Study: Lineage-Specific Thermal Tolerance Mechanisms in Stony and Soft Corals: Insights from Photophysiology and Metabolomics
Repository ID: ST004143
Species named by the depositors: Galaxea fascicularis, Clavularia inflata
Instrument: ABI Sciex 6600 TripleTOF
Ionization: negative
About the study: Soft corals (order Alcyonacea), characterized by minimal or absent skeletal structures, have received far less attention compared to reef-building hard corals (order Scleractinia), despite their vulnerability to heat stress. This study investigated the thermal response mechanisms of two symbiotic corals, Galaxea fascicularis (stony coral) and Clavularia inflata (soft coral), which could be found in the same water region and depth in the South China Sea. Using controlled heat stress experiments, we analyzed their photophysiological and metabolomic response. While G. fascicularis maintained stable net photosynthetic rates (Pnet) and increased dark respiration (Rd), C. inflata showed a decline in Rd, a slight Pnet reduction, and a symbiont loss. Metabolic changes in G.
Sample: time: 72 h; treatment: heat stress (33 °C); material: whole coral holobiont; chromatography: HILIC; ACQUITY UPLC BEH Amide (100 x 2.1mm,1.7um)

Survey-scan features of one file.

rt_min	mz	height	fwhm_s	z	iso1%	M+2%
2.07	105.019	8.4e5	32	-	-	-
2.07	930.530	8.1e5	14	-	-	-
2.07	107.050	7.3e5	12	-	-	-
2.08	492.310	1.7e6	12	-	-	-
2.08	739.432	1.3e6	8	-	-	-
2.08	297.244	1.2e6	25	-	-	-
2.08	421.273	1.2e6	16	-	-	-
2.08	355.191	8.8e5	14	-	-	-
2.08	768.553	6.5e5	7	-	-	-
2.08	120.032	5.5e5	11	-	-	-
2.09	269.212	6.1e6	26	-	-	-
2.09	393.192	3.5e6	17	1	25	-
2.09	188.398	2.4e6	34	-	-	-
2.09	883.535	1.6e6	19	-	-	-
2.09	581.366	1.3e6	4	-	-	-
2.09	295.228	1.2e6	22	-	-	-
2.09	214.989	8.6e5	13	-	-	-
2.09	799.564	8.0e5	8	-	-	-
2.09	649.309	7.9e5	7	-	-	-
2.09	214.007	7.2e5	7	-	-	-
2.09	232.009	5.9e5	7	-	-	-
2.09	236.984	5.6e5	5	-	-	-
2.10	271.228	2.9e6	26	-	-	-
2.10	121.030	2.1e6	17	-	-	-
2.10	554.347	1.8e6	5	-	-	-
2.10	96.045	1.3e6	86	-	-	-
2.10	879.503	9.1e5	10	-	-	-
2.10	524.259	6.9e5	6	-	-	-
2.10	560.382	6.6e5	3	-	-	-
2.10	164.035	5.2e5	10	-	-	-
2.11	135.945	3.7e6	90	-	-	-
2.11	214.018	3.1e6	16	-	-	-
2.11	115.040	1.5e6	61	-	-	-
2.11	293.212	9.9e5	16	-	-	-
2.11	887.623	6.4e5	13	-	-	-
2.11	124.972	5.9e5	3	-	-	-
2.11	124.015	5.3e5	5	-	-	-
2.12	157.087	2.3e6	14	-	-	-
2.12	167.071	1.6e6	14	-	-	-
2.12	640.472	8.0e5	10	-	-	-
